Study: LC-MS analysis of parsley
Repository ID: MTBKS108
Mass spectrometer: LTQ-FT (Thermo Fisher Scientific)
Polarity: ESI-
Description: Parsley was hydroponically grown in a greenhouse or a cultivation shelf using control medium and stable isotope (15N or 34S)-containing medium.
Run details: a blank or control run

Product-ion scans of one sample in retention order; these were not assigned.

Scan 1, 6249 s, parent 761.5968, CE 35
507.3532: 27; 508.2463: 16; 549.4062: 7; 551.5124: 4; 591.6703: 4; 645.5536: 5; 661.4638: 5; 673.7618: 8; 689.6170: 4; 693.8798: 7
699.7959: 19; 701.6166: 19; 703.7546: 24; 715.5412: 16; 716.8347: 14; 717.7725: 26; 725.5677: 17; 741.1617: 6; 743.5369: 100; 744.6547: 12
745.5475: 27; 746.5454: 22

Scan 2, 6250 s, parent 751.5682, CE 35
599.4103: 8; 605.3457: 5; 647.3922: 9; 651.4789: 7; 660.1031: 7; 661.2954: 6; 662.6587: 8; 663.9065: 5; 673.7469: 8; 689.0577: 9
691.4631: 27; 693.6728: 13; 705.6699: 18; 706.9853: 14; 707.8154: 14; 714.9059: 13; 715.5482: 100; 716.7333: 11; 730.9464: 11; 732.6335: 47
733.6245: 93; 736.9297: 6

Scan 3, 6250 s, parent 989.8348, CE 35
283.2119: 36; 460.4281: 60; 591.7036: 29; 797.8687: 14; 816.7461: 23; 901.8596: 83; 921.8708: 40; 923.1359: 61; 929.4236: 41; 959.8054: 79
972.6506: 100

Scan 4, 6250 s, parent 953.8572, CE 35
699.5887: 74; 937.8087: 100

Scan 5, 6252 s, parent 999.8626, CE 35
411.3278: 13; 452.2134: 19; 479.0147: 15; 555.7146: 11; 578.2701: 22; 629.1775: 6; 729.0748: 9; 742.9145: 9; 753.3276: 6; 928.6903: 5
941.2549: 5; 945.0842: 6; 957.3311: 7; 980.8517: 10; 983.1556: 100; 998.3422: 7

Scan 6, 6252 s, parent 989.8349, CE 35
604.0059: 17; 820.1294: 41; 873.8689: 100; 876.0531: 17; 909.8011: 26; 916.0812: 21; 927.8988: 65; 930.1747: 50; 944.3843: 54; 970.0090: 19
971.2156: 29; 975.2375: 40; 987.8335: 41

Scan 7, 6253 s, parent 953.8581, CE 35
699.6688: 73; 937.8350: 100

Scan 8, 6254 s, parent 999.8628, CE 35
508.0085: 21; 586.0784: 28; 613.2806: 15; 670.3062: 21; 678.1888: 14; 702.6736: 41; 706.7808: 14; 770.5603: 24; 776.9742: 16; 786.6030: 26
801.5820: 64; 859.8118: 18; 884.6548: 19; 921.2916: 15; 941.8026: 15; 955.7260: 20; 957.7153: 16; 958.7340: 57; 961.1425: 14; 981.9158: 30
982.6793: 100

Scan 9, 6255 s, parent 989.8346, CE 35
351.1482: 17; 849.4656: 11; 873.5081: 13; 894.7565: 15; 941.9094: 47; 954.5197: 23; 957.7141: 100; 971.6716: 26

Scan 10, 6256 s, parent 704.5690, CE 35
449.3882: 50; 450.3507: 35; 507.2543: 4; 549.6722: 5; 616.2556: 9; 624.7360: 4; 636.1185: 7; 636.7867: 6; 641.7398: 4; 642.7090: 5
643.8618: 12; 650.3594: 13; 658.4091: 12; 659.6360: 68; 660.6464: 42; 663.9424: 6; 683.8943: 7; 685.6202: 94; 686.5963: 100; 687.5728: 87
688.6213: 60; 689.7783: 6

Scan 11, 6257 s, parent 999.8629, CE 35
542.3696: 7; 568.2371: 20; 587.4895: 13; 633.9759: 22; 661.5660: 27; 677.5437: 6; 694.7117: 6; 706.4763: 7; 709.0464: 11; 714.9089: 7
848.6825: 22; 852.5610: 34; 856.1071: 28; 858.8724: 17; 940.8212: 16; 944.7405: 7; 957.1399: 27; 981.3453: 19; 982.6704: 100; 983.5698: 24
990.8770: 10; 993.7085: 5

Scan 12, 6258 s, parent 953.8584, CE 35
699.5790: 23; 700.6236: 55; 938.7906: 100

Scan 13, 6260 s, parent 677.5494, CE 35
493.5795: 4; 589.7313: 6; 593.1224: 40; 601.5148: 3; 603.6483: 3; 608.9662: 4; 613.0827: 76; 615.0153: 9; 615.7770: 35; 616.5990: 4
617.7107: 7; 619.1579: 4; 619.9044: 6; 631.8015: 23; 632.9988: 31; 633.8817: 23; 635.7160: 4; 641.4355: 17; 642.1146: 4; 647.6273: 3
656.9540: 6; 659.4506: 100

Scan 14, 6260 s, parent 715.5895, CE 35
461.3663: 45; 699.6484: 100

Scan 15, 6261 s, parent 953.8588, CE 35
699.6734: 20; 700.6260: 61; 938.7962: 100

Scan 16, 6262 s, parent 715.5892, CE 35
461.3776: 45; 699.6007: 100

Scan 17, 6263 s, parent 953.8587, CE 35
699.7720: 25; 700.6537: 59; 938.9136: 100

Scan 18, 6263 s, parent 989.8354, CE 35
428.6710: 36; 465.7320: 33; 492.5089: 30; 714.3340: 100; 817.2875: 35; 822.0173: 53; 878.6146: 42; 886.7117: 53; 900.7113: 42; 956.3364: 59
973.1562: 33; 975.0321: 53; 975.7693: 71

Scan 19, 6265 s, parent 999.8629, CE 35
441.7419: 38; 451.1880: 54; 532.3796: 35; 609.5536: 35; 671.2390: 53; 743.7919: 35; 747.6298: 58; 764.0404: 63; 779.3884: 54; 939.7821: 33
955.4194: 62; 957.6042: 55; 959.7291: 55; 960.5126: 44; 962.0842: 55; 963.0425: 38; 965.9447: 43; 968.8862: 53; 983.6191: 100; 984.5779: 69
985.8140: 50; 995.1357: 35

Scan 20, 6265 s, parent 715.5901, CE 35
461.4625: 42; 699.6421: 100

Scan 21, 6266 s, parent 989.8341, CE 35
438.3786: 99; 598.5065: 10; 675.3397: 45; 685.3364: 64; 689.7140: 22; 714.5943: 100; 753.2650: 33; 790.7588: 14; 830.7982: 19; 899.1984: 38
904.5348: 34; 941.0022: 22; 944.9641: 8; 946.3588: 26

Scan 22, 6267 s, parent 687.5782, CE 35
199.1377: 4; 303.1539: 3; 359.2946: 3; 424.2818: 3; 583.9130: 3; 588.4497: 4; 619.6578: 4; 620.8104: 3; 627.7760: 5; 642.1399: 23
642.7757: 100; 643.8474: 13; 644.5970: 10; 649.3425: 6; 650.6058: 3; 656.3022: 9; 661.8143: 7; 667.9631: 7; 670.1033: 3; 670.8561: 7
671.5911: 15; 672.7876: 11

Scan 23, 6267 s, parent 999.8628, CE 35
371.6642: 10; 453.4438: 22; 479.1291: 8; 557.0529: 7; 647.3232: 17; 671.5646: 11; 768.0720: 17; 815.7607: 16; 828.8666: 9; 848.2156: 12
893.7158: 31; 910.6887: 11; 957.4634: 16; 971.7712: 18; 982.1254: 100; 983.2363: 14

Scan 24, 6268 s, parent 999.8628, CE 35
397.4146: 7; 499.6532: 6; 623.7034: 5; 680.3499: 14; 689.8447: 4; 749.3621: 13; 755.2244: 5; 781.9976: 17; 816.0599: 6; 819.5593: 5
865.8855: 13; 921.7423: 4; 929.1267: 12; 940.8853: 11; 955.6169: 10; 957.6716: 50; 960.1171: 33; 965.9205: 26; 967.5459: 12; 971.8453: 5
983.7319: 100; 984.5690: 5

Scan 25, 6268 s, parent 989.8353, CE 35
322.9185: 23; 420.0793: 41; 492.1095: 46; 562.7416: 25; 702.9623: 36; 713.7102: 32; 737.2148: 100; 746.9931: 43; 884.7576: 23; 902.6709: 38
929.6493: 38; 933.0778: 66; 955.5502: 56; 972.3909: 28; 973.1475: 25; 976.6089: 41

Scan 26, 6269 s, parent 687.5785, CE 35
434.3681: 8; 449.1886: 5; 523.2692: 5; 536.9636: 5; 576.7061: 9; 598.6722: 6; 600.8912: 5; 605.0150: 6; 620.7119: 19; 628.6096: 19
630.6484: 5; 641.5740: 28; 642.7490: 100; 643.7795: 15; 644.7842: 12; 668.2641: 6; 668.9960: 7; 669.8685: 9; 670.7155: 18; 671.5095: 18
672.5750: 9; 686.0560: 5

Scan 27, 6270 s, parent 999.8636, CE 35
333.1801: 12; 601.3576: 18; 629.5465: 28; 673.6892: 8; 792.8583: 29; 825.8932: 53; 899.5829: 13; 953.6195: 24; 955.6729: 24; 957.2472: 24
961.1155: 40; 964.1167: 16; 967.6799: 39; 980.1232: 12; 981.0044: 37; 982.5051: 100; 983.1265: 27

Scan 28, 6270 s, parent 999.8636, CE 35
440.3795: 9; 463.5427: 32; 523.8704: 9; 725.8702: 11; 732.2183: 8; 759.3340: 13; 761.9250: 23; 815.3640: 46; 826.0040: 17; 847.3604: 22
887.8358: 28; 909.5269: 26; 913.3256: 30; 915.3109: 18; 933.6437: 10; 939.9008: 28; 943.5088: 19; 957.9736: 63; 982.0225: 25; 983.5837: 100
984.7817: 21; 997.8522: 13

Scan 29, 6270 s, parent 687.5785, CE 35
319.3656: 8; 583.7941: 10; 589.5698: 9; 591.5452: 10; 599.4758: 13; 605.2411: 13; 615.7409: 8; 621.3786: 12; 625.3322: 8; 627.8384: 26
629.0616: 36; 629.8196: 31; 631.5490: 10; 642.9409: 35; 643.7712: 98; 644.7515: 14; 645.7584: 87; 647.4507: 14; 653.4781: 19; 661.6879: 9
671.4982: 100; 672.7737: 15

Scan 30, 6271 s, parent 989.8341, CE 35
366.3337: 31; 679.8149: 72; 719.3005: 43; 731.5179: 15; 735.4492: 21; 738.2744: 41; 852.0516: 43; 918.5942: 25; 929.7351: 97; 946.9565: 17
955.4893: 21; 959.3398: 35; 970.9912: 17; 971.8080: 100; 973.7438: 58; 977.9701: 97

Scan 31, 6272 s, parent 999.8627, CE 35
523.6522: 100; 601.3118: 11; 701.6244: 41; 728.3190: 11; 739.5153: 42; 772.8959: 42; 829.5063: 27; 841.6709: 26; 940.7778: 52; 941.7778: 42
971.8987: 34; 981.6832: 73; 982.7559: 91; 984.3798: 79; 997.7358: 30

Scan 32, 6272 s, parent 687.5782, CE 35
337.2462: 3; 348.2069: 3; 434.3300: 5; 512.2573: 3; 529.2882: 3; 580.9341: 7; 599.4016: 3; 620.7103: 5; 626.4553: 3; 627.6213: 4
628.6605: 4; 641.1112: 16; 642.5848: 100; 643.5501: 5; 644.5488: 9; 645.4451: 6; 647.6832: 3; 652.4860: 3; 669.2937: 4; 670.4002: 16
671.5671: 6; 672.8879: 11

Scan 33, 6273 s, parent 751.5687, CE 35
537.6358: 9; 591.4677: 13; 642.9003: 7; 647.4178: 7; 648.7988: 8; 649.8795: 6; 661.6469: 7; 663.4922: 10; 665.6055: 8; 683.3589: 15
689.7908: 11; 690.7026: 25; 691.7045: 28; 692.6387: 12; 693.5261: 11; 705.2211: 20; 707.3293: 24; 715.4778: 81; 717.7141: 7; 730.8521: 16
732.5979: 35; 733.5288: 100

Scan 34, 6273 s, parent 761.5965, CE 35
447.4103: 7; 465.6523: 6; 507.1759: 31; 508.2990: 11; 629.6609: 5; 631.6085: 6; 663.4350: 5; 675.4321: 7; 681.5057: 7; 687.1935: 7
697.4664: 5; 699.6109: 26; 701.5494: 14; 703.5248: 13; 715.6130: 8; 717.7203: 29; 725.5269: 17; 742.1091: 9; 743.5248: 100; 744.6989: 22
745.6476: 23; 746.5393: 21

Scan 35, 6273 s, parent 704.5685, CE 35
405.0712: 8; 408.7213: 4; 447.2033: 7; 448.2618: 13; 449.3806: 22; 450.2943: 21; 451.4876: 5; 520.7018: 4; 614.4460: 8; 641.4605: 10
650.6214: 4; 658.4510: 8; 659.7008: 45; 660.6319: 40; 667.9416: 9; 669.6591: 5; 684.5416: 7; 685.6041: 48; 686.5988: 100; 687.6530: 80
688.5353: 51; 689.3591: 16

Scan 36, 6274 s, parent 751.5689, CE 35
422.7773: 6; 437.4359: 6; 563.6725: 6; 605.5422: 6; 633.8347: 6; 647.6083: 7; 649.4829: 7; 688.5729: 6; 690.7047: 12; 691.5435: 15
692.9389: 13; 693.6647: 13; 699.7015: 6; 705.3561: 21; 706.5789: 11; 707.5307: 12; 715.4258: 100; 717.2975: 6; 731.1039: 11; 732.7777: 55
733.6396: 59; 743.2718: 6

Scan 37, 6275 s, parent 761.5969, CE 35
309.2462: 6; 507.3345: 39; 508.4069: 26; 550.3346: 6; 635.5690: 8; 649.6651: 9; 663.5749: 6; 673.8908: 8; 675.8778: 5; 693.2943: 15
699.7377: 33; 701.7582: 23; 703.6601: 12; 715.5418: 23; 717.7224: 60; 725.6083: 14; 741.0190: 19; 742.6540: 7; 743.6163: 100; 744.7274: 23
745.5798: 24; 746.5164: 29

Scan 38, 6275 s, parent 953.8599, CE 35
699.6481: 68; 937.7653: 100

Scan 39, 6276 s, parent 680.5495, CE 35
218.9964: 14; 281.1407: 33; 380.9849: 12; 425.8629: 11; 590.9655: 12; 599.7542: 12; 605.7878: 36; 606.5955: 13; 617.1373: 16; 617.7936: 12
618.6992: 21; 619.6564: 34; 620.6729: 14; 634.0590: 12; 635.3962: 19; 636.4576: 32; 642.2485: 11; 643.9750: 12; 644.7985: 10; 661.6195: 92
662.5969: 100; 665.1150: 12

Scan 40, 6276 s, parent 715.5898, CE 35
461.3313: 47; 462.3812: 30; 699.6174: 73; 700.5887: 100

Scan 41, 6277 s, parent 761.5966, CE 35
507.3027: 43; 508.3135: 38; 591.6103: 10; 661.4775: 11; 663.6419: 8; 673.4846: 16; 675.6957: 14; 693.7139: 13; 699.3973: 24; 701.6624: 20
703.6699: 32; 707.8056: 7; 715.6848: 9; 717.0705: 20; 717.8561: 49; 725.6121: 14; 731.7560: 9; 742.4656: 10; 743.6213: 100; 744.6945: 26
745.6077: 32; 746.5584: 17

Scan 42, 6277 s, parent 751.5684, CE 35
566.3091: 9; 579.6771: 10; 623.4650: 10; 634.2699: 9; 649.0498: 10; 661.6584: 9; 671.6585: 8; 688.7582: 12; 689.8141: 10; 690.8221: 17
691.6487: 30; 693.0795: 16; 705.7044: 19; 706.8939: 23; 707.5906: 13; 708.4086: 9; 715.3995: 100; 716.9709: 8; 731.0616: 22; 732.6956: 61
733.7180: 74; 736.5574: 13

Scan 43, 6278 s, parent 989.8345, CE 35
524.5881: 37; 627.4703: 41; 721.2402: 47; 731.8621: 100; 901.9073: 30; 931.7861: 24; 945.8831: 100; 947.2374: 75; 953.4822: 52; 962.8407: 51
971.4740: 32; 972.1210: 47

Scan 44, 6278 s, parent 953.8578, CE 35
699.6238: 82; 937.8911: 100

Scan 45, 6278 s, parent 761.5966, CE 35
392.8715: 11; 443.1559: 13; 507.4207: 15; 508.3275: 29; 509.3457: 15; 533.3546: 9; 536.1565: 10; 675.3821: 13; 682.8902: 10; 699.5656: 28
700.5570: 19; 702.4219: 18; 704.4955: 17; 716.6862: 12; 717.6835: 36; 718.7947: 64; 726.6123: 12; 742.9551: 35; 743.8164: 66; 744.5038: 100
745.7488: 26; 746.5557: 27

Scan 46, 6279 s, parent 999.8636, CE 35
331.2633: 12; 445.1961: 51; 475.9861: 15; 486.5782: 9; 574.1923: 11; 589.7778: 24; 602.4815: 22; 640.6423: 14; 681.3148: 31; 734.5618: 18
742.7796: 40; 826.7479: 8; 866.7706: 18; 870.5752: 17; 915.1311: 20; 957.0028: 19; 958.5477: 16; 981.2400: 54; 982.7174: 100; 985.0651: 23
985.7332: 11; 993.7559: 12

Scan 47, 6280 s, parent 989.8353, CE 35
456.8738: 40; 661.8432: 28; 735.7540: 48; 761.9722: 19; 805.8652: 22; 841.8824: 15; 842.5250: 22; 847.8738: 11; 864.8887: 81; 881.5615: 44
885.7651: 43; 909.7814: 100; 953.3704: 42; 968.6182: 18; 971.6763: 90

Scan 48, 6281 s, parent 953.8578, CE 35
699.6775: 85; 937.8454: 100

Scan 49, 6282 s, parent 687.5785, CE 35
641.5955: 100; 669.6051: 4

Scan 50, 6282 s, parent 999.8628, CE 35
593.4056: 50; 724.2768: 22; 787.8480: 16; 875.3413: 16; 886.6855: 58; 916.5190: 67; 918.7469: 25; 921.1129: 22; 923.6625: 21; 956.7405: 33
961.1956: 34; 964.3199: 100; 980.5372: 71; 982.9022: 74; 983.5284: 82; 987.1367: 53

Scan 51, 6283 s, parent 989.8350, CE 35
531.6449: 25; 581.2457: 78; 816.8398: 44; 875.7338: 61; 885.7198: 46; 889.7208: 100; 937.5875: 83; 953.8326: 47; 954.5010: 53; 972.7383: 31
973.7036: 31

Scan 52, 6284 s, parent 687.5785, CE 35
619.8316: 2; 641.5771: 100; 643.5876: 3; 669.4464: 3

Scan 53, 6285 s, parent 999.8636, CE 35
451.4106: 5; 532.6636: 16; 558.5358: 14; 678.5931: 18; 691.2539: 5; 761.0035: 11; 840.9988: 8; 886.9323: 5; 902.7532: 6; 913.8181: 31
915.8419: 30; 921.9060: 17; 938.7485: 15; 982.4025: 100; 983.4929: 39; 999.8522: 46

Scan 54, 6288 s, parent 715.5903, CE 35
461.3795: 44; 699.5759: 100

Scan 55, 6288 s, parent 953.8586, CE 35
699.5750: 31; 700.5728: 65; 938.3843: 22; 939.0398: 100

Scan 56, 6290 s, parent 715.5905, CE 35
461.4548: 40; 699.6160: 100

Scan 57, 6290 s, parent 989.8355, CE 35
664.9180: 6; 685.4984: 100; 696.2310: 14; 703.3466: 10; 804.9314: 28; 888.5571: 10; 902.4697: 7; 911.7258: 17; 922.2089: 16; 927.9535: 14
943.7952: 19; 947.2611: 5; 954.5890: 18; 962.8617: 4; 972.7246: 12

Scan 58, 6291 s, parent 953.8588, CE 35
699.6100: 20; 700.6182: 61; 938.8287: 100

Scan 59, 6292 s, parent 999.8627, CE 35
354.9357: 36; 415.3058: 26; 461.2023: 7; 517.6118: 14; 522.3621: 9; 750.1912: 16; 768.5164: 31; 828.8336: 12; 834.2023: 26; 845.0402: 24
849.9232: 11; 887.7450: 27; 921.8091: 30; 923.4911: 48; 925.6926: 11; 941.5537: 72; 957.1429: 9; 957.8674: 44; 981.7858: 31; 983.8484: 100
984.7123: 9

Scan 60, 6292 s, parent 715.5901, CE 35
461.3939: 48; 699.6189: 100
